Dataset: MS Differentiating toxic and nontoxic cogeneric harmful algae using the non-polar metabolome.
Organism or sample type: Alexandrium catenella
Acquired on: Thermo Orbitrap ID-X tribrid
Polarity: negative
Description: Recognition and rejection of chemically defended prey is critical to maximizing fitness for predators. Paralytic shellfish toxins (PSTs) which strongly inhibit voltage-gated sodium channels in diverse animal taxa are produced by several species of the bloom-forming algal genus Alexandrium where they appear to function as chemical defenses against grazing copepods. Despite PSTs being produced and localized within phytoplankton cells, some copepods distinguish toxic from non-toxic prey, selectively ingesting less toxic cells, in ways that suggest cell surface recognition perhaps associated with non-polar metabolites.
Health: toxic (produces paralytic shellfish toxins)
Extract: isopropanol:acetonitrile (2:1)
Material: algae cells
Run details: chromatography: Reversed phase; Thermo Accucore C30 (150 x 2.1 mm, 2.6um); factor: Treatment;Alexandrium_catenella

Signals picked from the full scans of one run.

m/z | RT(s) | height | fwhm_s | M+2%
551.034 | 181 | 8.7e4 | 20 | -
940.513 | 182 | 4.9e5 | 4 | -
689.463 | 182 | 3.0e5 | 12 | -
1005.502 | 182 | 2.4e5 | 3 | -
1675.976 | 182 | 2.2e5 | 3 | 59
941.516 | 182 | 2.0e5 | 4 | -
201.802 | 182 | 1.1e5 | 2 | -
826.569 | 182 | 1.1e5 | 3 | -
1019.643 | 182 | 1.0e5 | 6 | -
1876.037 | 182 | 9.4e4 | 4 | -
829.522 | 182 | 8.9e4 | 3 | -
1771.115 | 182 | 3.6e5 | 3 | 49
1051.256 | 182 | 2.8e5 | 4 | -
1398.960 | 182 | 2.6e5 | 4 | -
1475.911 | 182 | 2.1e5 | 3 | 40
1869.134 | 182 | 1.8e5 | 3 | 77
517.267 | 182 | 1.6e5 | 3 | -
1669.071 | 183 | 4.2e5 | 3 | -
1044.603 | 183 | 1.8e5 | 3 | -
539.481 | 183 | 1.5e5 | 3 | -
966.587 | 183 | 1.5e5 | 4 | -
672.449 | 183 | 1.0e5 | 3 | -
1908.233 | 183 | 8.9e4 | 2 | -
643.388 | 183 | 8.5e4 | 2 | -
714.517 | 183 | 8.4e4 | 6 | -
805.440 | 183 | 2.2e5 | 4 | -
1537.083 | 183 | 1.1e5 | 2 | -
926.658 | 184 | 1.7e5 | 5 | -
1342.921 | 184 | 1.4e5 | 3 | -
1062.926 | 184 | 1.3e5 | 12 | -
837.585 | 184 | 1.2e5 | 4 | -
929.548 | 184 | 9.3e4 | 4 | -
802.548 | 184 | 2.3e5 | 4 | -
668.466 | 184 | 2.0e5 | 3 | -
1212.917 | 184 | 1.8e5 | 6 | -
982.663 | 184 | 1.7e5 | 5 | -
764.436 | 184 | 1.4e5 | 2 | -
473.005 | 184 | 8.8e4 | 4 | -
785.485 | 184 | 8.7e4 | 5 | -
816.481 | 185 | 4.1e5 | 3 | 17
704.495 | 185 | 2.7e5 | 4 | -
814.530 | 185 | 1.3e5 | 5 | -
502.355 | 185 | 1.2e5 | 3 | -
1436.049 | 185 | 9.8e4 | 4 | -
550.413 | 185 | 8.6e4 | 3 | -
383.189 | 185 | 5.0e5 | 3 | -
648.484 | 185 | 4.8e5 | 3 | -
632.489 | 185 | 2.7e5 | 3 | -
700.492 | 185 | 2.0e5 | 6 | -
293.176 | 185 | 1.6e5 | 12 | -
696.506 | 185 | 1.1e5 | 3 | -
1570.043 | 185 | 1.1e5 | 3 | -
479.090 | 185 | 9.8e4 | 7 | -
663.401 | 185 | 9.7e4 | 2 | -
419.032 | 185 | 9.0e4 | 11 | -
847.532 | 185 | 8.9e4 | 4 | -
283.265 | 186 | 3.6e5 | 4 | -
1578.130 | 186 | 2.4e5 | 3 | 78
833.480 | 186 | 2.4e5 | 6 | -
945.576 | 186 | 1.7e5 | 6 | -
537.465 | 186 | 1.6e5 | 4 | -
760.454 | 186 | 1.5e5 | 4 | -
729.516 | 186 | 1.4e5 | 5 | -
192.989 | 186 | 1.1e5 | 12 | -
683.032 | 186 | 8.8e4 | 5 | -
417.017 | 186 | 8.8e4 | 7 | -
1543.056 | 187 | 4.5e5 | 3 | 63
1708.171 | 187 | 3.3e5 | 4 | 64
788.486 | 187 | 2.2e5 | 5 | -
1400.975 | 187 | 2.0e5 | 4 | -
708.542 | 187 | 1.6e5 | 4 | -
867.559 | 187 | 1.5e5 | 5 | -
636.521 | 187 | 1.4e5 | 3 | -
850.568 | 187 | 1.3e5 | 4 | -
662.500 | 187 | 1.2e5 | 7 | -
674.429 | 187 | 9.5e4 | 4 | -
433.012 | 187 | 8.4e4 | 13 | -
669.404 | 187 | 3.8e5 | 6 | -
1253.773 | 187 | 2.9e5 | 4 | 21
173.436 | 187 | 1.9e5 | 4 | -
848.501 | 187 | 1.4e5 | 3 | -
655.421 | 187 | 1.0e5 | 4 | -
834.607 | 187 | 9.8e4 | 4 | -
991.502 | 187 | 9.3e4 | 3 | -
957.495 | 187 | 9.1e4 | 4 | -
583.038 | 187 | 8.5e4 | 16 | -
795.506 | 188 | 1.4e5 | 4 | -
644.474 | 188 | 1.4e5 | 4 | -
461.307 | 188 | 1.2e5 | 5 | -
601.029 | 188 | 8.9e4 | 9 | -
853.511 | 188 | 2.8e5 | 4 | -
944.572 | 188 | 2.1e5 | 7 | -
866.556 | 188 | 2.0e5 | 5 | -
455.354 | 188 | 1.6e5 | 4 | -
846.504 | 188 | 1.3e5 | 6 | -
847.498 | 188 | 1.2e5 | 4 | -
505.011 | 188 | 1.1e5 | 15 | -
834.484 | 188 | 1.0e5 | 5 | -
703.464 | 188 | 1.0e5 | 3 | -
896.517 | 188 | 9.4e4 | 4 | -
300.992 | 188 | 9.1e4 | 14 | -
593.405 | 189 | 5.3e5 | 4 | 42
955.489 | 189 | 3.8e5 | 6 | -
1609.996 | 189 | 1.2e5 | 4 | -
869.506 | 189 | 9.9e4 | 5 | -
776.553 | 189 | 2.2e5 | 5 | -
933.499 | 189 | 1.6e5 | 2 | -
409.311 | 190 | 4.1e5 | 3 | -
1055.596 | 190 | 3.8e5 | 4 | 27
939.530 | 190 | 3.7e5 | 4 | -
1559.980 | 190 | 2.4e5 | 3 | 51
1595.054 | 190 | 1.8e5 | 3 | -
673.468 | 190 | 1.7e5 | 4 | -
373.010 | 190 | 1.4e5 | 12 | -
1577.959 | 190 | 1.3e5 | 2 | -
741.472 | 190 | 1.1e5 | 4 | -
769.464 | 190 | 1.0e5 | 4 | -
816.518 | 190 | 1.0e5 | 4 | -
483.009 | 190 | 1.0e5 | 8 | -
986.522 | 190 | 9.7e4 | 2 | -
826.569 | 190 | 9.6e4 | 3 | -
368.999 | 190 | 9.1e4 | 11 | -
699.459 | 190 | 8.9e4 | 3 | -
616.461 | 190 | 8.7e4 | 4 | -
766.476 | 190 | 4.2e5 | 3 | -
955.564 | 190 | 3.4e5 | 3 | 16
680.510 | 190 | 2.9e5 | 5 | -
692.421 | 190 | 2.6e5 | 3 | -
299.099 | 190 | 2.5e5 | 6 | -
879.503 | 190 | 2.5e5 | 4 | -
1413.696 | 190 | 2.0e5 | 3 | -
881.470 | 190 | 1.6e5 | 3 | -
1009.588 | 190 | 1.6e5 | 4 | -
861.548 | 190 | 1.4e5 | 3 | -
1117.617 | 190 | 1.3e5 | 3 | -
345.104 | 190 | 1.2e5 | 4 | -
639.382 | 190 | 1.1e5 | 2 | -
485.433 | 190 | 1.1e5 | 6 | -
1412.905 | 190 | 1.1e5 | 2 | -
358.994 | 190 | 1.1e5 | 18 | -
985.519 | 190 | 9.2e4 | 3 | -
1254.828 | 190 | 9.1e4 | 3 | -
717.495 | 190 | 8.8e4 | 8 | -
427.391 | 190 | 8.6e4 | 3 | -
831.455 | 191 | 4.1e5 | 3 | 14
863.499 | 191 | 2.9e5 | 4 | -
635.464 | 191 | 2.7e5 | 4 | -
711.505 | 191 | 2.5e5 | 4 | -
666.495 | 191 | 2.1e5 | 4 | -
1527.943 | 191 | 1.9e5 | 3 | 53
231.932 | 191 | 1.1e5 | 3 | -
1535.981 | 191 | 1.1e5 | 3 | -
577.483 | 191 | 9.9e4 | 2 | -
1143.633 | 192 | 4.8e5 | 4 | 24
807.483 | 192 | 1.4e5 | 3 | -
931.489 | 192 | 1.4e5 | 2 | -
902.601 | 192 | 1.0e5 | 3 | -
885.499 | 192 | 3.2e5 | 3 | -
858.573 | 192 | 1.3e5 | 4 | -
1635.065 | 193 | 3.1e5 | 3 | 69
574.451 | 193 | 2.5e5 | 4 | -
1689.109 | 193 | 1.8e5 | 3 | 52
239.060 | 193 | 1.5e5 | 3 | -
800.486 | 193 | 9.6e4 | 5 | -
906.567 | 194 | 4.8e5 | 3 | 23
1065.271 | 194 | 2.3e5 | 4 | -
837.516 | 194 | 1.6e5 | 5 | -
487.020 | 194 | 1.2e5 | 7 | -
856.557 | 194 | 1.1e5 | 5 | -
1803.162 | 194 | 8.4e4 | 2 | 88
459.327 | 194 | 4.5e5 | 3 | -
505.333 | 194 | 2.5e5 | 3 | -
856.570 | 194 | 1.5e5 | 2 | -
790.512 | 194 | 9.0e4 | 3 | -
565.520 | 194 | 8.6e4 | 4 | -
772.558 | 195 | 1.9e5 | 3 | -
1490.074 | 195 | 1.5e5 | 4 | 55
1466.974 | 195 | 1.0e5 | 10 | -
833.553 | 196 | 1.6e5 | 8 | -
625.516 | 196 | 1.4e5 | 7 | -
818.496 | 196 | 9.6e4 | 4 | -
1704.136 | 196 | 9.1e4 | 2 | -
743.511 | 196 | 8.6e4 | 10 | -
1390.044 | 197 | 3.1e5 | 3 | 46
772.491 | 197 | 2.2e5 | 4 | -
756.528 | 197 | 1.7e5 | 4 | 30
756.542 | 197 | 2.6e5 | 4 | -
411.384 | 197 | 8.8e4 | 5 | -
823.244 | 198 | 1.1e5 | 6 | -
1578.101 | 198 | 8.6e4 | 4 | -
811.465 | 198 | 3.2e5 | 4 | -
1003.564 | 198 | 3.0e5 | 4 | -
590.446 | 198 | 2.8e5 | 5 | -
1488.099 | 198 | 1.3e5 | 4 | -
975.533 | 198 | 1.2e5 | 3 | -
790.548 | 199 | 4.4e5 | 4 | -
757.545 | 199 | 1.2e5 | 4 | -
760.558 | 199 | 9.9e4 | 5 | -
803.544 | 199 | 1.2e5 | 6 | -
809.963 | 199 | 1.1e5 | 6 | -
706.511 | 199 | 1.0e5 | 4 | -
849.548 | 200 | 2.5e5 | 4 | -
549.433 | 200 | 2.4e5 | 3 | -
623.464 | 200 | 1.8e5 | 4 | -
1561.049 | 200 | 1.4e5 | 3 | 53
1694.128 | 200 | 1.4e5 | 3 | -
1656.116 | 200 | 1.3e5 | 4 | 74
1152.745 | 200 | 1.0e5 | 3 | -
761.562 | 200 | 9.2e4 | 4 | -
934.627 | 200 | 1.6e5 | 3 | -
634.505 | 200 | 1.1e5 | 3 | -
646.490 | 201 | 4.4e5 | 4 | -
860.589 | 201 | 1.2e5 | 7 | -
355.019 | 201 | 1.2e5 | 8 | -
664.479 | 201 | 9.4e4 | 3 | -
933.539 | 201 | 9.3e4 | 5 | -
1307.702 | 201 | 8.7e4 | 6 | -
767.495 | 202 | 4.7e5 | 5 | 15
625.422 | 202 | 3.6e5 | 5 | -
843.527 | 202 | 3.6e5 | 4 | 15
734.498 | 202 | 1.7e5 | 6 | -
748.498 | 202 | 1.5e5 | 2 | -
641.418 | 202 | 1.5e5 | 8 | -
952.539 | 202 | 8.4e4 | 3 | -
1559.066 | 202 | 1.7e5 | 3 | 49
670.482 | 202 | 1.3e5 | 3 | -
423.007 | 202 | 1.2e5 | 9 | -
985.519 | 202 | 1.2e5 | 7 | -
643.479 | 203 | 2.5e5 | 4 | -
890.600 | 203 | 1.7e5 | 3 | -
569.022 | 203 | 9.4e4 | 21 | -
807.467 | 203 | 8.6e4 | 6 | -
401.005 | 203 | 8.5e4 | 20 | -
855.488 | 203 | 4.1e5 | 4 | 14
1001.514 | 203 | 3.0e5 | 4 | -
568.494 | 203 | 1.8e5 | 4 | -
822.529 | 203 | 1.6e5 | 4 | -
391.001 | 203 | 1.1e5 | 7 | -
909.556 | 203 | 1.1e5 | 5 | -
515.426 | 203 | 9.4e4 | 4 | -
1095.633 | 203 | 8.9e4 | 3 | -
673.030 | 203 | 8.5e4 | 5 | -
1119.633 | 203 | 8.4e4 | 6 | -
1183.909 | 204 | 4.8e5 | 3 | 40
458.397 | 204 | 4.1e5 | 4 | -
159.975 | 204 | 3.6e5 | 4 | -
847.569 | 204 | 2.1e5 | 5 | -
693.495 | 204 | 1.2e5 | 3 | -
204.989 | 204 | 1.1e5 | 8 | -
1576.008 | 204 | 1.1e5 | 2 | -
1049.567 | 204 | 1.0e5 | 4 | -
687.469 | 204 | 3.5e5 | 4 | 24
718.466 | 204 | 2.9e5 | 4 | -
1009.587 | 204 | 2.7e5 | 6 | -
579.416 | 204 | 2.2e5 | 3 | -
156.981 | 204 | 2.0e5 | 4 | -
293.176 | 204 | 1.7e5 | 7 | -
993.664 | 204 | 1.5e5 | 4 | -
798.574 | 204 | 1.4e5 | 3 | -
841.511 | 204 | 1.1e5 | 6 | -
790.525 | 204 | 1.1e5 | 5 | -
276.992 | 204 | 1.1e5 | 9 | -
623.435 | 204 | 1.1e5 | 4 | -
515.016 | 204 | 9.7e4 | 8 | -
387.026 | 204 | 9.7e4 | 24 | -
331.002 | 204 | 9.6e4 | 4 | -
831.538 | 204 | 8.5e4 | 4 | -
1016.551 | 204 | 8.4e4 | 3 | -
651.484 | 205 | 5.2e5 | 4 | 9
949.535 | 205 | 4.7e5 | 3 | -
965.565 | 205 | 1.7e5 | 5 | -
861.585 | 205 | 1.6e5 | 4 | -
469.030 | 205 | 1.3e5 | 7 | -
573.419 | 205 | 1.1e5 | 3 | -
871.519 | 205 | 1.0e5 | 3 | -
368.999 | 205 | 9.6e4 | 7 | -
792.563 | 205 | 3.9e5 | 4 | -
1006.578 | 205 | 1.7e5 | 4 | -
291.008 | 205 | 1.6e5 | 8 | -
259.002 | 205 | 1.4e5 | 10 | -
595.505 | 205 | 1.3e5 | 6 | -
902.583 | 205 | 1.2e5 | 4 | -
956.596 | 205 | 1.2e5 | 3 | -
241.011 | 205 | 1.1e5 | 12 | -
345.104 | 205 | 1.0e5 | 9 | -
654.487 | 206 | 2.8e5 | 3 | -
878.600 | 206 | 2.7e5 | 3 | -
778.493 | 206 | 2.2e5 | 3 | -
1010.591 | 206 | 1.8e5 | 6 | -
614.446 | 206 | 1.4e5 | 4 | -
1193.719 | 206 | 1.4e5 | 8 | -
982.663 | 206 | 1.4e5 | 5 | -
323.013 | 206 | 1.3e5 | 8 | -
437.023 | 206 | 1.3e5 | 9 | -
341.004 | 206 | 1.2e5 | 9 | -
913.580 | 206 | 1.1e5 | 3 | -
824.590 | 206 | 1.0e5 | 5 | -
353.004 | 206 | 1.0e5 | 9 | -
194.989 | 206 | 9.7e4 | 8 | -
621.437 | 206 | 9.4e4 | 3 | -
565.520 | 206 | 9.3e4 | 5 | -
273.017 | 206 | 9.2e4 | 10 | -
618.510 | 206 | 9.1e4 | 2 | -
417.017 | 206 | 8.5e4 | 3 | -
433.012 | 206 | 8.4e4 | 9 | -
813.516 | 206 | 4.1e5 | 6 | -
507.479 | 206 | 3.8e5 | 3 | -
639.531 | 206 | 2.7e5 | 4 | -
792.527 | 206 | 2.5e5 | 4 | -
769.562 | 206 | 1.8e5 | 3 | -
760.514 | 206 | 1.7e5 | 6 | -
875.564 | 206 | 1.0e5 | 2 | -
821.554 | 207 | 3.0e5 | 6 | -
835.569 | 207 | 3.0e5 | 6 | -
819.538 | 207 | 1.7e5 | 3 | -
822.538 | 207 | 1.5e5 | 3 | -
1079.286 | 207 | 1.1e5 | 3 | -
743.487 | 207 | 8.7e4 | 2 | -
1145.649 | 208 | 9.2e4 | 7 | -
1614.028 | 208 | 1.7e5 | 4 | 92
1015.530 | 208 | 1.6e5 | 6 | -
760.482 | 208 | 1.2e5 | 4 | -
173.435 | 209 | 2.5e5 | 8 | -
771.546 | 209 | 2.3e5 | 5 | -
759.491 | 209 | 2.3e5 | 4 | -
809.490 | 209 | 1.5e5 | 6 | -
878.584 | 209 | 1.2e5 | 7 | -
772.559 | 209 | 1.0e5 | 4 | -
967.672 | 209 | 2.2e5 | 6 | -
1732.039 | 209 | 2.1e5 | 5 | -
1553.957 | 209 | 1.8e5 | 6 | -
1406.979 | 209 | 1.6e5 | 2 | -
1504.004 | 209 | 1.6e5 | 3 | -
860.612 | 209 | 1.4e5 | 3 | -
1445.059 | 209 | 1.3e5 | 3 | -
869.516 | 210 | 3.4e5 | 5 | -
1537.049 | 210 | 1.6e5 | 5 | -
797.463 | 210 | 1.2e5 | 4 | -
777.251 | 210 | 1.1e5 | 4 | -
1850.251 | 210 | 9.4e4 | 6 | -
753.979 | 210 | 8.9e4 | 4 | -
889.616 | 210 | 8.5e4 | 5 | -
813.481 | 210 | 3.7e5 | 5 | -
173.436 | 210 | 3.1e5 | 4 | -
877.579 | 210 | 2.6e5 | 4 | -
724.573 | 210 | 2.2e5 | 4 | -
966.668 | 210 | 2.0e5 | 7 | -
732.484 | 210 | 1.3e5 | 6 | -
913.513 | 210 | 1.0e5 | 4 | -
717.495 | 211 | 4.5e5 | 5 | -
834.474 | 211 | 4.3e5 | 6 | -
1027.566 | 211 | 3.7e5 | 3 | 32
796.520 | 211 | 3.4e5 | 2 | -
1513.996 | 211 | 2.9e5 | 3 | 45
1145.683 | 211 | 2.6e5 | 3 | -
1366.977 | 211 | 2.2e5 | 3 | -
1237.779 | 211 | 1.9e5 | 4 | -
600.466 | 211 | 1.7e5 | 4 | -
225.008 | 211 | 1.6e5 | 3 | -
763.467 | 211 | 1.4e5 | 6 | -
1110.578 | 211 | 1.3e5 | 3 | -
1734.044 | 211 | 1.2e5 | 5 | -
854.600 | 211 | 1.1e5 | 3 | -
673.456 | 211 | 2.3e5 | 3 | -
933.502 | 211 | 2.2e5 | 7 | -
851.564 | 211 | 2.2e5 | 3 | -
739.500 | 211 | 1.8e5 | 3 | -
231.932 | 211 | 1.6e5 | 7 | -
737.405 | 211 | 1.2e5 | 3 | -
730.476 | 211 | 1.2e5 | 4 | -
1466.973 | 211 | 1.1e5 | 3 | -
819.527 | 212 | 3.4e5 | 4 | -
743.511 | 212 | 2.9e5 | 6 | -
1842.134 | 212 | 1.6e5 | 3 | 66
1191.772 | 212 | 1.0e5 | 4 | -
666.495 | 213 | 2.1e5 | 3 | -
797.525 | 213 | 1.1e5 | 6 | -
1725.133 | 213 | 2.2e5 | 3 | 65
625.422 | 213 | 1.2e5 | 5 | -
869.542 | 214 | 3.4e5 | 4 | 15
1981.267 | 214 | 3.3e5 | 4 | 71
467.423 | 214 | 1.6e5 | 4 | -
1651.119 | 214 | 1.1e5 | 4 | 67
894.588 | 214 | 3.3e5 | 6 | 26
1010.658 | 214 | 1.5e5 | 4 | 31
1075.640 | 214 | 1.0e5 | 4 | -
972.604 | 215 | 3.5e5 | 6 | 24
1634.192 | 215 | 4.1e5 | 3 | 55
891.531 | 215 | 2.1e5 | 9 | -
1497.098 | 215 | 1.1e5 | 4 | 51
650.500 | 215 | 8.7e4 | 4 | -
842.562 | 216 | 1.9e5 | 4 | -
313.079 | 216 | 1.0e5 | 4 | -
1189.636 | 216 | 9.5e4 | 7 | -
874.536 | 216 | 4.4e5 | 5 | -
766.524 | 216 | 2.1e5 | 6 | -
970.611 | 216 | 9.5e4 | 6 | -
764.545 | 216 | 8.7e4 | 4 | -
930.632 | 217 | 3.3e5 | 4 | 18
1741.138 | 217 | 1.4e5 | 3 | 63
